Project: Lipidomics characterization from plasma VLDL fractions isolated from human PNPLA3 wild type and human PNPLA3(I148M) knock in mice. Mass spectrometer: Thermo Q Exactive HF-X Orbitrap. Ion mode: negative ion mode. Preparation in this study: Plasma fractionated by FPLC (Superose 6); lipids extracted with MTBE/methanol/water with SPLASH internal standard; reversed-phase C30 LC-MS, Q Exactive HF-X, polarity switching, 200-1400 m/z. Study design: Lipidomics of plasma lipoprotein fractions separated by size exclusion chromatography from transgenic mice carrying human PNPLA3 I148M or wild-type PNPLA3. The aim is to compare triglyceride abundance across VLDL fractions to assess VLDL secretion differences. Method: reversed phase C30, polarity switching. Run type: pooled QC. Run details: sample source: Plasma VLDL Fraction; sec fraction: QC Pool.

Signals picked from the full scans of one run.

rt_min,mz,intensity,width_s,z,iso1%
9.33,840.946,8.5e4,46,-,-
9.35,249.118,1.1e5,30,-,-
9.36,456.898,1.1e5,27,-,-
9.41,249.010,1.8e5,9,-,-
9.41,610.843,1.2e5,11,-,-
9.41,458.895,9.1e4,19,-,-
9.41,253.145,8.5e4,26,-,-
9.45,743.595,8.8e4,15,-,-
9.47,359.108,8.4e4,11,-,-
9.48,210.884,2.8e5,7,-,-
9.48,224.887,1.5e5,36,-,-
9.48,249.439,8.5e4,17,-,-
9.54,1165.987,1.1e5,43,-,-
9.54,372.128,8.8e4,6,-,-
9.54,262.990,8.7e4,19,-,-
9.56,372.114,1.1e5,20,-,-
9.56,472.936,8.9e4,42,-,-
9.61,248.906,3.6e5,7,-,-
9.64,209.154,9.7e4,30,-,-
9.67,452.923,1.2e5,62,-,-
9.67,249.964,1.2e5,6,-,-
9.69,830.624,9.9e4,9,-,-
9.69,299.098,8.6e4,5,-,-
9.72,249.213,1.6e5,27,-,-
9.73,249.963,9.0e4,6,-,-
9.75,1633.947,1.6e5,74,-,-
9.75,248.895,1.6e5,4,-,-
9.75,203.021,1.5e5,41,-,-
9.75,424.889,1.4e5,13,-,-
9.75,210.884,1.4e5,6,-,-
9.75,248.775,1.3e5,22,-,-
9.75,236.930,1.0e5,50,-,-
9.79,248.831,1.4e5,15,-,-
9.82,455.412,1.0e5,33,-,-
9.87,248.731,2.7e5,36,-,-
9.88,1866.938,1.2e5,48,-,-
9.88,1366.977,1.1e5,42,-,-
9.91,249.220,1.5e5,54,-,-
9.91,249.118,1.2e5,67,-,-
9.91,602.854,9.0e4,10,-,-
9.94,248.776,1.3e5,19,-,-
9.95,248.937,2.3e5,5,-,-
9.97,224.886,1.7e5,32,-,-
9.97,1533.955,1.0e5,17,-,-
9.97,634.881,9.9e4,7,-,-
10.00,249.175,1.1e5,20,-,-
10.00,282.943,1.1e5,21,-,-
10.00,492.856,8.7e4,15,-,-
10.01,212.965,1.1e5,26,-,-
10.01,249.963,1.0e5,11,-,-
10.01,756.946,9.8e4,8,-,-
10.04,208.073,8.8e4,46,-,-
10.07,262.990,1.0e5,15,-,-
10.09,250.980,1.0e5,21,-,-
10.09,325.185,1.0e5,41,-,-
10.09,658.820,9.8e4,71,-,-
10.12,248.945,3.7e5,31,-,-
10.14,249.964,1.1e5,6,-,-
10.16,210.884,1.4e5,12,-,-
10.19,702.589,2.8e5,38,-,-
10.23,249.213,1.6e5,17,-,-
10.25,248.731,2.6e5,4,-,-
10.25,691.557,9.4e4,6,-,-
10.28,769.572,2.0e5,28,1,53
10.28,249.964,1.3e5,4,-,-
10.28,1533.954,1.1e5,11,-,-
10.28,719.536,1.1e5,8,-,-
10.28,703.591,9.8e4,8,-,-
10.28,458.895,9.4e4,15,-,-
10.28,472.936,8.8e4,49,-,-
10.32,222.000,9.1e4,8,-,-
10.32,576.882,8.9e4,17,-,-
10.35,552.943,1.1e5,66,-,-
10.37,249.218,1.3e5,10,-,-
10.37,249.964,1.2e5,5,-,-
10.37,484.955,1.0e5,61,-,-
10.38,224.883,1.3e5,11,-,-
10.38,1866.937,1.1e5,19,-,-
10.38,466.945,8.6e4,26,-,-
10.41,236.930,1.7e5,29,-,-
10.41,250.981,1.2e5,29,-,-
10.42,396.892,9.1e4,14,-,-
10.44,824.546,1.7e5,7,1,42
10.44,770.962,1.0e5,22,-,-
10.45,640.810,1.0e5,13,-,-
10.45,1165.987,9.0e4,11,-,-
10.47,247.795,1.1e5,47,-,-
10.48,845.591,2.0e5,11,1,54
10.48,446.906,1.6e5,222,-,-
10.48,299.098,9.3e4,25,-,-
10.50,212.965,1.0e5,19,-,-
10.51,249.964,1.1e5,9,-,-
10.53,681.616,8.7e4,31,-,-
10.56,764.552,3.0e5,6,-,-
10.57,330.112,1.1e5,22,-,-
10.57,555.499,8.5e4,7,-,-
10.59,848.547,3.6e5,8,1,52
10.60,898.561,1.7e5,10,1,60
10.60,331.973,1.3e5,52,-,-
10.60,304.914,1.0e5,13,-,-
10.61,369.879,9.1e4,7,-,-
10.61,362.876,8.8e4,14,-,-
10.63,282.943,8.8e4,41,-,-
10.64,850.551,8.9e4,15,-,-
10.66,224.882,1.4e5,6,-,-
10.66,550.881,1.2e5,28,-,-
10.66,511.474,9.6e4,26,-,-
10.67,249.219,1.4e5,18,-,-
10.67,248.831,1.1e5,11,-,-
10.69,248.731,3.3e5,19,-,-
10.69,249.013,1.2e5,10,-,-
10.70,248.933,1.5e5,7,-,-
10.70,642.807,1.1e5,15,-,-
10.72,552.943,1.1e5,26,-,-
10.72,346.997,9.0e4,8,-,-
10.76,727.601,1.6e5,19,-,-
10.82,248.776,1.3e5,14,-,-
10.82,224.881,1.3e5,10,-,-
10.85,728.604,9.6e4,19,-,-
10.85,511.475,9.1e4,6,-,-
10.86,443.151,9.3e4,7,-,-
10.86,582.882,8.5e4,6,-,-
10.88,1533.955,1.2e5,34,-,-
10.88,762.603,9.7e4,41,-,-
10.89,248.949,3.1e5,38,-,-
10.89,353.955,1.1e5,41,-,-
10.89,222.000,8.8e4,9,-,-
10.92,304.914,1.3e5,26,-,-
10.92,248.832,1.2e5,5,-,-
10.94,845.590,2.4e5,9,1,43
10.94,840.947,9.4e4,24,-,-
10.94,758.943,9.1e4,11,-,-
10.94,346.998,8.7e4,6,-,-
10.95,403.093,8.6e4,9,-,-
10.97,384.948,1.2e5,106,-,-
10.97,1866.939,1.1e5,22,-,-
10.97,680.415,9.3e4,6,-,-
10.98,650.405,1.1e5,7,-,-
11.03,500.907,1.1e5,41,-,-
11.04,774.530,1.6e5,10,1,50
11.04,668.843,9.0e4,8,-,-
11.08,367.135,8.4e4,6,-,-
11.10,881.519,1.9e5,7,1,53
11.10,236.930,1.2e5,27,-,-
11.10,534.931,8.4e4,8,-,-
11.11,1165.988,9.4e4,17,-,-
11.11,425.401,9.4e4,23,-,-
11.14,638.813,8.6e4,6,-,-
11.16,642.807,1.4e5,10,-,-
11.16,224.881,1.4e5,14,-,-
11.16,248.831,1.2e5,19,-,-
11.16,1965.924,9.8e4,10,-,-
11.16,209.154,8.9e4,14,-,-
11.17,357.063,3.4e5,4,-,-
11.17,401.088,1.5e5,3,-,-
11.17,550.945,1.2e5,83,-,-
11.17,586.837,8.4e4,6,-,-
11.19,452.923,1.4e5,59,-,-
11.19,330.112,1.2e5,35,-,-
11.22,249.964,1.3e5,6,-,-
11.23,1833.934,1.4e5,104,-,-
11.23,467.448,1.1e5,43,-,-
11.25,848.546,1.5e5,11,-,-
11.25,201.099,1.2e5,26,-,-
11.26,733.552,3.7e5,10,1,47
11.26,249.010,2.2e5,13,-,-
11.26,610.843,1.2e5,16,-,-
11.26,362.876,8.7e4,9,-,-
11.28,836.546,1.5e5,7,-,-
11.28,249.964,1.4e5,13,-,-
11.28,1366.977,1.1e5,50,-,-
11.28,472.936,8.7e4,12,-,-
11.29,249.014,1.3e5,8,-,-
11.29,343.124,9.0e4,12,-,-
11.29,376.068,8.8e4,8,-,-
11.29,507.208,8.6e4,4,-,-
11.33,280.090,8.6e4,11,-,-
11.35,304.914,9.8e4,6,-,-
11.36,403.093,9.6e4,14,-,-
11.36,638.813,8.5e4,7,-,-
11.38,249.220,1.8e5,12,-,-
11.38,222.000,1.1e5,10,-,-
11.38,602.854,1.1e5,16,-,-
11.42,248.827,1.3e5,33,-,-
11.42,616.870,9.7e4,27,-,-
11.42,466.945,8.6e4,9,-,-
11.44,1366.975,1.2e5,5,-,-
11.45,243.061,8.5e4,10,-,-
11.47,763.563,1.0e5,8,-,-
11.47,702.589,9.6e4,14,-,-
11.48,249.964,1.5e5,8,-,-
11.48,208.073,1.3e5,44,-,-
11.48,688.958,1.1e5,40,-,-
11.48,1866.940,1.1e5,34,-,-
11.48,456.898,9.4e4,14,-,-
11.50,237.076,8.8e4,6,-,-
11.50,762.602,8.6e4,7,-,-
11.51,396.892,1.0e5,34,-,-
11.51,642.807,9.4e4,24,-,-
11.53,304.915,8.7e4,12,-,-
